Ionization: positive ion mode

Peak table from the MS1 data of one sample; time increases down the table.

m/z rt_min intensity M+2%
798.461 14.22 2.5e1 -
552.375 14.22 2.1e1 -
564.493 14.22 1.4e1 -
627.298 14.23 6.8e1 -
806.328 14.23 5.9e1 -
765.327 14.23 5.1e1 -
741.857 14.23 4.8e1 -
1097.049 14.23 2.6e1 -
487.314 14.24 3.9e1 -
650.370 14.24 2.7e1 -
609.315 14.24 2.6e1 -
536.492 14.24 1.6e1 -
1094.556 14.25 7.1e1 -
1096.060 14.25 5.7e1 -
513.355 14.25 4.3e1 -
649.345 14.25 4.2e1 -
869.251 14.25 3.2e1 -
717.364 14.25 3.0e1 -
407.253 14.25 2.2e1 -
833.238 14.25 2.1e1 -
625.783 14.25 1.8e1 -
1251.498 14.25 1.6e1 -
1446.750 14.25 1.3e1 -
143.959 14.26 4.3e1 -
561.288 14.27 3.3e1 -
513.363 14.27 3.3e1 -
158.965 14.27 1.7e1 -
142.992 14.27 2.0e1 -
355.267 14.28 8.2e1 -
317.193 14.28 4.7e1 -
625.280 14.28 3.1e1 -
245.219 14.28 3.0e1 -
766.321 14.28 1.9e1 -
377.245 14.28 1.8e1 -
478.405 14.28 1.3e1 -
673.366 14.29 6.5e1 -
635.379 14.29 4.9e1 -
597.355 14.29 4.5e1 -
654.371 14.29 2.3e1 -
626.271 14.29 2.2e1 -
291.182 14.29 1.8e1 -
233.152 14.29 1.8e1 -
110.022 14.29 1.5e1 -
574.346 14.30 4.4e1 -
598.357 14.30 4.0e1 -
167.110 14.30 2.9e1 -
575.363 14.30 1.4e1 -
264.233 14.31 2.2e1 -
639.070 14.32 1.4e1 -
243.880 14.34 3.7e1 -
113.016 14.36 2.7e1 -
312.250 14.36 2.6e1 -
143.962 14.38 5.8e1 -
537.159 14.38 2.2e1 -
165.985 14.38 1.7e1 -
579.237 14.38 1.5e1 -
284.896 14.39 2.3e1 -
245.875 14.39 2.0e1 -
184.983 14.40 7.8e1 -
139.991 14.40 7.6e1 -
613.177 14.40 3.1e1 -
158.961 14.40 1.4e1 -
101.016 14.40 1.3e1 -
110.024 14.42 1.9e1 -
618.369 14.42 1.6e1 -
182.961 14.43 3.3e1 -
449.218 14.43 2.8e1 -
145.957 14.43 2.8e1 -
554.521 14.43 1.6e1 -
540.158 14.43 4.1e1 -
685.072 14.43 1.8e1 -
165.991 14.43 1.5e1 -
139.988 14.44 7.8e1 -
572.441 14.44 1.4e1 -
117.963 14.44 1.4e1 -
417.221 14.45 3.1e1 -
1022.378 14.45 1.5e1 -
506.221 14.46 5.9e1 -
504.422 14.46 1.4e1 -
367.176 14.47 4.7e1 -
483.244 14.48 4.3e1 -
578.530 14.48 1.7e1 -
111.523 14.49 5.9e1 -
987.445 14.49 3.1e1 -
606.541 14.49 1.7e1 -
271.585 14.49 1.5e1 -
506.227 14.50 5.8e1 -
618.545 14.50 1.9e1 -
113.019 14.51 3.6e1 -
115.968 14.51 2.4e1 -
270.587 14.51 2.3e1 -
245.873 14.51 1.8e1 -
571.441 14.51 1.7e1 -
110.021 14.51 1.6e1 -
271.081 14.53 5.4e1 -
270.592 14.53 3.0e1 -
542.140 14.53 2.6e1 -
101.075 14.53 2.6e1 -
578.150 14.53 2.1e1 -
417.214 14.53 1.8e1 -
483.238 14.54 6.0e1 -
538.489 14.54 1.6e1 -
580.170 14.54 1.5e1 -
731.385 14.54 3.4e1 -
433.216 14.55 2.0e1 -
506.444 14.55 1.8e1 -
241.875 14.55 1.6e1 -
613.156 14.56 2.2e1 -
142.993 14.56 2.0e1 -
540.158 14.57 6.7e1 -
965.449 14.57 4.8e1 -
243.875 14.57 4.2e1 -
987.425 14.57 3.1e1 -
552.505 14.57 2.7e1 -
546.478 14.57 1.5e1 -
291.598 14.59 2.8e1 -
580.173 14.59 2.5e1 -
511.197 14.59 1.8e1 -
182.959 14.60 3.2e1 -
617.361 14.60 2.4e1 -
494.438 14.60 1.9e1 -
527.205 14.60 1.7e1 -
548.473 14.60 1.6e1 -
620.567 14.60 1.5e1 -
534.460 14.60 1.5e1 -
243.879 14.60 4.6e1 -
302.964 14.60 4.4e1 -
290.597 14.60 3.9e1 -
284.899 14.60 1.9e1 -
618.553 14.60 1.7e1 -
537.152 14.61 2.6e1 -
1023.374 14.61 2.5e1 -
968.478 14.61 1.3e1 -
270.083 14.62 8.2e1 -
184.983 14.62 6.6e1 -
608.559 14.62 1.5e1 -
692.391 14.63 2.4e1 -
302.968 14.64 4.7e1 -
186.980 14.64 3.2e1 -
1021.372 14.64 2.1e1 -
540.509 14.64 1.7e1 -
506.226 14.65 6.5e1 -
367.604 14.65 3.0e1 -
589.194 14.65 2.0e1 -
492.426 14.65 1.9e1 -
497.276 14.65 7.1e1 -
724.317 14.65 3.7e1 -
604.542 14.65 1.5e1 -
737.314 14.66 7.5e1 -
271.082 14.66 5.4e1 -
668.291 14.66 3.7e1 -
182.964 14.66 3.4e1 -
701.278 14.66 2.6e1 -
145.954 14.66 2.5e1 -
685.063 14.66 2.3e1 -
913.227 14.66 1.9e1 -
506.217 14.67 7.1e1 -
547.360 14.67 6.4e1 -
600.371 14.67 4.7e1 -
966.457 14.67 1.7e1 -
567.297 14.67 1.7e1 -
617.372 14.68 8.1e1 -
383.166 14.68 7.3e1 -
625.277 14.68 5.0e1 -
141.986 14.68 4.1e1 -
498.278 14.68 2.3e1 -
335.242 14.68 2.2e1 -
433.211 14.68 2.0e1 -
615.351 14.69 5.0e1 -
384.162 14.69 4.1e1 -
269.167 14.69 3.7e1 -
634.364 14.69 2.1e1 -
647.324 14.69 1.8e1 -
571.430 14.69 1.8e1 -
435.233 14.69 1.4e1 -
616.361 14.70 6.5e1 -
431.197 14.70 2.7e1 -
729.434 14.70 1.7e1 -
110.020 14.70 1.5e1 -
538.154 14.70 1.4e1 -
314.263 14.71 5.8e1 -
543.160 14.71 5.4e1 -
624.273 14.71 3.6e1 -
304.957 14.71 2.7e1 -
100.015 14.71 1.8e1 -
804.293 14.71 1.6e1 -
618.542 14.71 1.5e1 -
590.532 14.71 1.5e1 -
967.451 14.71 4.4e1 -
594.547 14.71 2.5e1 -
508.242 14.72 4.2e1 -
536.145 14.72 1.8e1 -
314.260 14.73 7.2e1 -
243.879 14.73 4.5e1 -
618.554 14.74 2.5e1 -
665.320 14.74 2.1e1 -
480.420 14.74 1.5e1 -
450.245 14.75 2.4e1 -
582.558 14.75 2.1e1 -
1023.359 14.75 1.8e1 -
644.558 14.75 1.7e1 -
506.228 14.76 5.1e1 -
182.960 14.76 3.1e1 -
506.430 14.76 2.6e1 -
496.456 14.76 2.5e1 -
513.207 14.76 1.4e1 -
599.365 14.76 3.6e1 -
566.530 14.76 2.7e1 -
468.247 14.76 2.6e1 -
634.581 14.76 2.5e1 -
632.567 14.76 1.9e1 -
541.343 14.77 3.1e1 -
574.486 14.77 2.0e1 -
271.090 14.78 3.2e1 -
559.364 14.78 3.0e1 -
383.674 14.78 2.5e1 -
620.568 14.78 2.3e1 -
685.066 14.78 2.2e1 -
494.438 14.78 2.1e1 -
643.083 14.78 1.5e1 -
568.541 14.78 1.5e1 -
449.240 14.79 7.8e1 -
620.550 14.79 2.6e1 -
482.443 14.79 1.8e1 -
100.020 14.79 1.5e1 -
182.965 14.80 3.6e1 -
608.561 14.80 2.5e1 -
534.471 14.80 1.9e1 -
602.516 14.80 1.8e1 -
315.260 14.80 1.5e1 -
873.435 14.81 7.9e1 -
508.454 14.81 3.4e1 -
354.317 14.81 3.1e1 -
454.206 14.81 3.0e1 -
564.507 14.81 2.6e1 -
486.255 14.81 2.6e1 -
590.524 14.81 2.6e1 -
291.606 14.81 2.3e1 -
624.588 14.81 2.2e1 -
165.991 14.81 1.7e1 -
454.195 14.82 2.6e1 -
588.500 14.82 1.6e1 -
875.391 14.82 1.5e1 -
682.096 14.82 1.4e1 -
509.393 14.82 5.0e1 -
991.443 14.82 2.3e1 -
545.158 14.82 1.4e1 -
552.511 14.83 2.6e1 -
662.596 14.83 2.0e1 -
616.362 14.84 2.9e1 -
580.536 14.84 2.7e1 -
532.446 14.84 2.4e1 -
523.469 14.84 1.7e1 -
969.479 14.85 2.9e1 -
283.268 14.86 3.6e1 -
687.076 14.86 2.6e1 -
560.472 14.86 2.4e1 -
544.164 14.86 2.0e1 -
549.477 14.86 1.6e1 -
687.090 14.87 3.0e1 -
546.459 14.87 2.7e1 -
496.449 14.87 2.5e1 -
533.455 14.87 1.4e1 -
453.749 14.87 1.7e1 -
991.466 14.88 2.7e1 -
615.360 14.88 2.6e1 -
286.900 14.88 1.5e1 -
584.186 14.88 1.4e1 -
302.965 14.89 7.8e1 -
304.959 14.89 3.4e1 -
630.542 14.89 2.2e1 -
609.155 14.90 1.5e1 -
485.257 14.91 7.4e1 -
144.982 14.91 2.7e1 -
618.551 14.91 2.4e1 -
498.455 14.91 1.8e1 -
494.432 14.92 2.9e1 -
992.477 14.92 1.5e1 -
551.486 14.92 1.4e1 -
553.512 14.92 1.4e1 -
616.350 14.93 3.6e1 -
482.427 14.93 2.2e1 -
504.420 14.93 1.9e1 -
286.892 14.93 1.7e1 -
522.456 14.93 3.6e1 -
524.479 14.93 3.1e1 -
592.537 14.93 2.7e1 -
580.166 14.93 2.7e1 -
574.490 14.93 2.4e1 -
239.225 14.93 1.6e1 -
485.250 14.94 7.5e1 -
578.519 14.94 3.3e1 -
991.482 14.94 3.1e1 -
315.265 14.94 1.8e1 -
156.986 14.94 1.7e1 -
207.010 14.94 1.3e1 -
449.237 14.95 6.7e1 -
564.510 14.95 3.0e1 -
518.429 14.95 1.9e1 -
125.973 14.95 1.3e1 -
304.953 14.96 3.2e1 -
144.986 14.96 2.8e1 -
550.496 14.97 3.4e1 -
429.228 14.97 2.9e1 -
636.589 14.97 2.7e1 -
492.429 14.97 1.9e1 -
395.340 14.97 1.7e1 -
263.227 14.98 7.2e1 -
377.306 14.98 4.2e1 -
245.874 14.98 3.6e1 -
642.435 14.98 2.9e1 -
662.605 14.98 2.3e1 -
605.533 14.98 2.0e1 -
544.434 14.98 1.4e1 -
115.970 14.98 4.2e1 -
536.486 14.98 4.0e1 -
335.153 14.98 3.7e1 -
617.372 14.98 2.9e1 -
110.023 14.98 2.7e1 -
281.237 14.98 2.6e1 -
468.250 14.98 2.3e1 -
544.172 14.98 2.2e1 -
182.959 14.99 5.7e1 -
599.378 14.99 5.2e1 -
608.572 14.99 3.3e1 -
245.219 14.99 2.0e1 -
639.351 15.00 4.8e1 -
552.508 15.00 3.5e1 -
554.529 15.00 2.6e1 -
512.486 15.00 2.5e1 -
627.292 15.00 1.7e1 -
713.424 15.01 5.3e1 -
564.503 15.01 3.2e1 -
239.232 15.01 2.3e1 -
484.447 15.01 2.2e1 -
992.470 15.01 2.0e1 -
790.445 15.01 1.7e1 -
478.411 15.01 1.6e1 -
558.456 15.01 1.5e1 -
124.967 15.01 1.4e1 -
154.972 15.01 1.3e1 -
282.267 15.02 6.2e1 -
336.314 15.02 4.9e1 -
529.213 15.02 4.6e1 -
524.487 15.02 3.3e1 -
413.250 15.02 1.6e1 -
564.514 15.03 3.5e1 -
576.510 15.03 3.4e1 -
492.429 15.03 2.5e1 -
468.421 15.03 2.0e1 -
156.986 15.03 2.0e1 -
523.472 15.03 1.7e1 -
223.982 15.04 3.9e1 -
510.459 15.04 3.7e1 -
524.474 15.04 3.6e1 -
580.164 15.04 3.5e1 -
574.476 15.04 2.8e1 -
241.879 15.04 2.0e1 -
608.557 15.04 3.6e1 -
568.548 15.04 3.0e1 -
687.077 15.04 2.0e1 -
521.451 15.04 1.8e1 -
714.629 15.04 1.4e1 -
580.534 15.05 3.9e1 -
634.563 15.05 2.5e1 -
737.396 15.06 3.8e1 -
578.517 15.06 3.1e1 -
337.254 15.06 2.8e1 -
286.892 15.06 2.1e1 -
1025.378 15.06 2.1e1 -
1013.429 15.06 1.9e1 -
551.389 15.07 5.1e1 -
730.458 15.07 4.6e1 -
621.215 15.07 4.5e1 -
632.563 15.07 3.3e1 -
648.598 15.07 3.1e1 -
520.460 15.07 3.1e1 -
603.383 15.07 2.8e1 -
549.461 15.07 2.3e1 -
970.494 15.07 2.3e1 -
765.418 15.07 1.9e1 -
113.969 15.07 1.9e1 -
709.059 15.07 1.5e1 -
555.527 15.07 1.5e1 -
102.514 15.07 1.4e1 -
713.420 15.08 4.7e1 -
339.265 15.08 4.7e1 -
590.515 15.08 3.7e1 -
357.282 15.08 3.4e1 -
731.444 15.08 3.1e1 -
618.539 15.08 2.7e1 -
992.451 15.08 1.9e1 -
244.875 15.08 1.9e1 -
975.474 15.09 4.7e1 -
265.243 15.09 4.3e1 -
117.965 15.09 2.5e1 -
542.167 15.09 4.2e1 -
505.199 15.09 2.6e1 -
189.997 15.09 2.5e1 -
523.460 15.09 2.4e1 -
